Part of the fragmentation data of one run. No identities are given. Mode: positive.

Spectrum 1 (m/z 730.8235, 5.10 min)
# HIGH
169.050; 109.029
# MID
331.102; 141.018; 127.039; 163.060; 457.364; 421.343; 145.050; 439.355; 91.039; 485.127
# LOW
170.051; 139.039; 85.028; 159.028; 422.347; 458.374; 503.128; 523.128; 189.163; 184.070; 271.081; 109.103; 107.085; 211.064; 440.359; 207.176

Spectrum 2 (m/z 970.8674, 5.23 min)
# HIGH
455.351
# MID
136.076; 437.343; 120.081; 129.102; 217.132; 86.098; 456.357; 613.370
# LOW
145.050; 197.130; 141.018; 181.096; 135.002; 163.059; 245.133; 292.131; 187.144; 631.378; 340.169; 809.443; 110.071; 614.387; 583.316; 159.114; 111.074; 211.146; 239.143

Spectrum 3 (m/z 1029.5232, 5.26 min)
# HIGH
423.361
# MID
424.364; 405.349; 136.075; 581.385; 120.081
# LOW
141.018; 203.179; 599.392; 129.056; 365.319; 527.373; 163.062; 189.166; 201.165; 406.355; 509.365; 147.066; 243.209; 217.194; 85.031; 366.326; 600.396; 129.102; 215.180; 425.367; 177.167; 205.158

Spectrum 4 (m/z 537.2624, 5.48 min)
# HIGH
184.074; 481.086
# MID
104.107; 518.323; 500.242; 491.241; 500.742; 261.029; 335.029
# LOW
519.322; 279.039; 407.088; 271.054; 425.094; 501.240; 482.086; 161.131; 175.148; 491.749; 185.079; 121.099; 125.000; 133.101; 129.055; 275.004; 135.002; 135.120; 347.070

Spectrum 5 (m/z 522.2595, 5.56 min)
# HIGH
451.074; 305.020
# MID
249.029; 184.074; 323.027; 485.242; 476.231; 452.079; 485.745; 265.057; 476.742; 231.023; 135.117; 189.163; 511.093; 486.250
# LOW
147.117; 412.214; 227.020; 317.053; 201.166; 163.152; 263.005; 423.370; 119.084; 149.132; 147.069; 175.147

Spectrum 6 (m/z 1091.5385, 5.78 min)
# HIGH
1091.536
# MID
507.133
# LOW
136.077; 129.101; 508.135; 453.194; 140.070; 120.082; 212.104; 143.115; 747.900

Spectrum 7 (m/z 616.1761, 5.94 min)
# HIGH
616.176
# MID
557.162; 558.167
# LOW
614.181; 437.200; 559.162; 283.018; 540.004; 335.257; 555.182; 135.003; 336.257; 455.219; 265.011; 556.169; 498.158; 351.960; 438.198; 136.120; 475.990; 557.077; 289.942

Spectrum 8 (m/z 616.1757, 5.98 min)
# HIGH
616.177
# MID
557.161; 558.164
# LOW
614.178; 540.002; 555.172; 455.986; 477.988; 437.194; 135.001; 498.151

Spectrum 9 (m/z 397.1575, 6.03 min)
# HIGH
131.002; 149.013; 246.980; 228.971
# MID
210.961; 136.922; 167.025; 397.157; 264.992
# LOW
172.943; 379.318; 230.971; 211.965

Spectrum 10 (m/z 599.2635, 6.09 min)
# HIGH
311.127
# MID
312.130; 313.126; 142.940
# LOW
599.259; 337.273; 329.142; 144.937; 226.894

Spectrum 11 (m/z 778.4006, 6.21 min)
# HIGH
313.275; 532.305
# MID
533.308; 514.295; 314.279; 220.039; 152.071; 562.315; 580.323
# LOW
563.318; 188.092; 515.300; 778.397; 170.083; 122.062; 140.072; 206.102; 276.067; 534.311; 184.076; 294.080; 315.283; 742.379; 368.156; 134.061; 454.296; 743.390; 461.205

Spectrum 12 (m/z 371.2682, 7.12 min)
# HIGH
324.330
# MID
369.386; 325.333; 180.961; 162.948; 264.275; 198.969
# LOW
362.262; 258.046; 184.077; 216.980; 86.102; 326.335; 371.264; 136.932; 172.957; 362.764

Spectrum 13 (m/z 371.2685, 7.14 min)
# HIGH
324.330
# MID
325.335; 162.950; 180.961; 198.971; 264.273; 369.385
# LOW
258.044; 362.263; 216.981; 136.933; 371.272; 184.075; 95.088; 86.095; 154.944; 240.033; 309.276; 248.153

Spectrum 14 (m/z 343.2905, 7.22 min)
# HIGH
184.076; 264.271
# MID
125.000; 86.099
# LOW
265.275; 185.081; 123.123; 107.087

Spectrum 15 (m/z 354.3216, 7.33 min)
# HIGH
184.076; 264.273
# MID
125.002; 265.275; 86.099
# LOW
185.080; 256.266; 230.142; 82.066; 166.069; 266.278; 96.084

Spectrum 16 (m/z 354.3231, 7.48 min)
# HIGH
184.077; 264.272
# MID
125.001; 86.099
# LOW
265.274; 82.068; 185.076; 71.074; 186.080; 236.241

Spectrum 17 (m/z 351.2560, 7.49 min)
# HIGH
184.077; 264.273
# MID
125.002; 86.099; 265.276
# LOW
82.067; 98.988; 185.080; 230.144; 94.066

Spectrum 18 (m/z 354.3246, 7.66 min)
# HIGH
184.077; 264.273
# MID
125.002; 265.275
# LOW
185.080; 86.098; 98.987; 256.268; 148.089; 81.070; 166.064; 230.147; 317.184

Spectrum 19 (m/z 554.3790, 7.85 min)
# HIGH
554.380
# LOW
551.643; 389.257; 331.217; 313.205; 447.294; 552.371

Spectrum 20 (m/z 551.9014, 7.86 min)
# HIGH
447.299; 389.260; 117.093; 115.076; 331.214; 549.353
# MID
313.206

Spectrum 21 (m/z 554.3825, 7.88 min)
# HIGH
554.380
# LOW
184.077; 389.258; 551.653

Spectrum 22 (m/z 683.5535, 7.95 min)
# HIGH
353.273
# MID
354.276
# LOW
509.468; 355.283; 681.444; 510.474

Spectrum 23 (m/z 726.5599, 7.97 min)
# HIGH
184.077; 542.500; 666.495
# MID
585.536; 337.281; 586.539; 543.505; 667.494; 146.985; 339.290; 164.011; 726.564; 723.531
# LOW
681.491; 589.529; 680.482; 120.969; 338.284; 86.099; 724.522; 668.500; 544.501; 390.288; 538.505; 280.273; 195.008; 117.094; 590.566

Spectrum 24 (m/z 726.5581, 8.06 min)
# HIGH
184.078; 542.503; 337.279; 666.494
# MID
585.534; 543.503; 338.284; 339.296; 586.537; 390.285; 164.012; 726.566; 146.985; 120.969; 667.496; 589.533; 681.489; 723.518
# LOW
724.538; 86.100; 544.512; 538.500; 722.987; 680.482; 123.121; 263.241; 560.524; 668.503

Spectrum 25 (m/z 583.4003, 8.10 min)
# HIGH
583.403
# MID
368.361
# LOW
505.350; 311.293; 447.304; 506.355; 117.095; 123.120

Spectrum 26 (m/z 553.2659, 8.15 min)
# HIGH
553.266
# MID
550.639
# LOW
551.639; 419.193

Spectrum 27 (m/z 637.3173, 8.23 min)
# HIGH
581.253; 582.257
# MID
525.189; 637.317; 393.094; 337.031
# LOW
526.192; 469.129; 147.120; 583.257; 394.097; 338.034; 239.054; 470.134; 295.115; 189.168; 527.195; 148.125; 184.077; 161.135; 83.051; 163.019; 449.161

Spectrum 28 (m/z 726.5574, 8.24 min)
# HIGH
337.281; 184.077
# MID
339.295; 338.284; 390.285; 542.500; 585.535; 467.381; 666.495; 589.566
# LOW
659.298; 507.410; 164.012; 586.536; 121.104; 724.536; 543.504; 340.300; 589.495; 109.103; 292.307; 681.494; 123.120; 660.304; 508.414; 391.287; 305.291; 277.222

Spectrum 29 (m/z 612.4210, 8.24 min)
# HIGH
612.424
# LOW
117.093; 389.258; 609.310; 233.180; 505.337

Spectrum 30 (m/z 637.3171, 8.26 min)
# HIGH
581.254; 525.191; 337.031
# MID
582.257; 393.096; 637.315; 526.196
# LOW
394.100; 469.128; 147.120; 338.034; 583.260; 239.050; 527.199; 189.168; 295.115; 470.132; 260.997; 161.138; 584.255; 395.097; 339.039; 163.020; 283.111; 240.057; 184.082; 169.078; 98.989

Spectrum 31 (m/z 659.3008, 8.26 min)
# HIGH
659.299
# LOW
299.263; 264.278; 583.263; 584.266; 138.058

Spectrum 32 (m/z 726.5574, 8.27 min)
# HIGH
337.280; 184.078
# MID
339.295; 338.284; 390.284; 585.534; 467.385; 542.501; 589.569; 666.498
# LOW
109.104; 340.299; 95.089; 586.538; 681.497; 292.308; 667.499; 263.243; 589.495; 306.289; 543.500; 724.541; 468.383; 391.289; 164.012; 135.119; 123.120; 305.292

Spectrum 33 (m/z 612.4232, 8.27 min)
# HIGH
612.425
# LOW
117.094; 563.396; 505.339; 175.134; 447.296; 389.262; 487.342; 81.035; 609.376

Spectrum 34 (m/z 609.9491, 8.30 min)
# HIGH
447.304; 389.255; 117.091; 505.344

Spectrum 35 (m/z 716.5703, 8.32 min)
# HIGH
184.077; 339.296
# MID
282.285
# LOW
340.300; 185.081; 716.565; 378.285; 325.281; 337.284; 577.551; 308.303; 283.025; 293.294; 283.287; 575.544; 164.012; 280.268; 311.267; 341.307; 551.510; 338.291; 86.099; 579.543; 121.104; 239.243; 109.105; 97.069; 573.499

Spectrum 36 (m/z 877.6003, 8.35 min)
# HIGH
877.604
# MID
184.077; 689.659
# LOW
309.285; 603.544; 604.547; 605.559; 534.534; 310.286; 133.087; 535.536; 690.666; 808.593; 810.618; 352.296; 286.994; 146.983; 747.512; 874.672; 339.300; 751.530; 806.588; 311.291; 688.645; 776.763; 875.641

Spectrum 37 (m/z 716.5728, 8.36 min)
# HIGH
184.077
# MID
339.295; 282.283
# LOW
340.300; 378.283; 325.278; 121.105; 185.080; 716.569; 283.285; 337.286; 579.544; 576.535; 575.554; 95.087; 311.264; 125.001; 133.089; 280.309; 146.986; 280.275; 326.284; 327.294; 308.306; 177.117; 279.278; 265.256; 135.122

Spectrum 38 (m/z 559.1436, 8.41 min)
# HIGH
559.144
# MID
357.076; 223.070
# LOW
301.062; 225.047; 224.070; 269.001; 358.075; 299.068; 355.076; 356.078; 226.048; 287.010; 227.044; 286.019; 283.061; 267.005; 501.358; 302.068; 361.033; 285.016; 373.115; 281.057

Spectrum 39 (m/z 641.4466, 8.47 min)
# HIGH
641.446
# LOW
505.344; 117.092; 639.436; 622.432; 389.265; 371.246; 447.305; 390.262; 133.089; 193.151; 331.216; 157.106; 448.300

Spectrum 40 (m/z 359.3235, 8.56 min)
# HIGH
95.088; 341.313; 109.104; 85.105
# MID
81.073; 123.121; 267.274; 71.089; 97.104; 83.088; 137.137; 285.282; 110.106; 113.138
# LOW
67.058; 79.057; 96.089; 342.317; 165.170; 69.073; 249.258; 111.121

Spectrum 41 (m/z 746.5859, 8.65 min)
# HIGH
184.078
# MID
605.563; 606.567
# LOW
185.081; 744.606; 308.301; 607.570; 339.297; 563.517; 265.259; 125.004; 310.317; 86.100; 95.088

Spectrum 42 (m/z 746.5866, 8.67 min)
# HIGH
184.078
# MID
605.563; 606.566
# LOW
185.081; 744.603; 607.567; 339.298; 308.303; 563.517; 265.259; 125.003; 310.318; 86.099; 95.089; 267.275; 123.120

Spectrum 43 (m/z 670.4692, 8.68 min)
# HIGH
670.470
# MID
264.275
# LOW
282.287; 138.058; 667.468; 650.655; 265.279; 389.261; 505.345; 563.386; 312.305; 300.304; 668.449; 311.296; 668.481; 109.104; 331.218; 283.285; 651.656; 631.642; 168.069; 81.031; 177.117; 157.134; 253.283; 175.137; 188.107; 448.279

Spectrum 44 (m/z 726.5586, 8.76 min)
# HIGH
339.297; 363.298
# MID
668.513; 544.517; 184.078; 337.280; 340.299; 392.302; 669.515; 146.986; 589.566; 364.301; 545.522
# LOW
364.272; 307.305; 338.283; 294.323; 135.121; 95.089; 390.284; 585.536; 590.569; 522.534; 308.301; 195.006; 121.104; 265.259; 546.524

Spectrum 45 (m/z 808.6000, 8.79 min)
# HIGH
184.078
# MID
808.599; 146.986; 625.530
# LOW
749.524; 750.530; 185.082; 626.532; 603.549; 208.004; 125.003; 86.099; 604.551; 751.536; 627.544; 605.566

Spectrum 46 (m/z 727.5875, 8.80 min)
# HIGH
339.297; 363.298
# MID
668.514; 184.078; 544.517; 727.588; 337.282; 146.986; 340.300; 669.517; 392.302; 545.521; 589.568; 364.302
# LOW
591.581; 307.307; 364.272; 294.322; 121.104; 95.089; 308.305; 265.260; 81.073; 279.275; 266.293; 585.535; 109.104; 390.287

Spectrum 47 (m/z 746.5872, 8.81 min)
# HIGH
184.078; 605.565
# MID
606.568
# LOW
185.082; 607.571; 308.303; 744.605; 339.298; 265.261; 267.276; 310.318; 95.088; 125.003; 743.593; 341.312; 109.105; 186.083; 563.516; 86.099; 121.105

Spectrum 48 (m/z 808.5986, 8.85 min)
# HIGH
184.078
# MID
146.986; 808.599; 625.530; 749.527
# LOW
626.532; 603.550; 750.524; 208.004; 185.082; 604.553; 805.574; 86.099; 622.500; 627.541; 605.557; 746.499; 751.533; 747.504; 623.511; 806.583; 125.001; 465.247; 621.497; 284.006

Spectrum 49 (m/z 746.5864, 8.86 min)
# HIGH
184.078; 605.563
# MID
606.567
# LOW
185.081; 607.570; 308.303; 339.297; 265.258; 744.603; 267.275; 743.595; 310.318; 95.089; 186.082; 125.003; 563.513; 123.120; 341.313; 109.104; 86.099; 97.104; 309.306

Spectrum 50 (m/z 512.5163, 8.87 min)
# HIGH
256.270; 512.514; 283.271
# MID
257.272; 284.272
# LOW
228.236; 274.282; 311.301; 123.121

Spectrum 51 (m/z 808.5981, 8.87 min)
# HIGH
184.078
# MID
146.985; 808.599; 625.530; 749.523
# LOW
750.526; 603.549; 626.536; 185.082; 208.004; 86.099; 622.500; 604.550; 805.576; 746.495; 751.529; 605.559; 284.004; 125.003; 806.579; 627.544; 623.508; 621.499; 804.575; 747.503; 599.510

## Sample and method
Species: Homo sapiens
MS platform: maXis
Sample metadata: time: time point 4; extract: methanol; material: saliva
Study: SEED - Saliva Metabolomics
MassIVE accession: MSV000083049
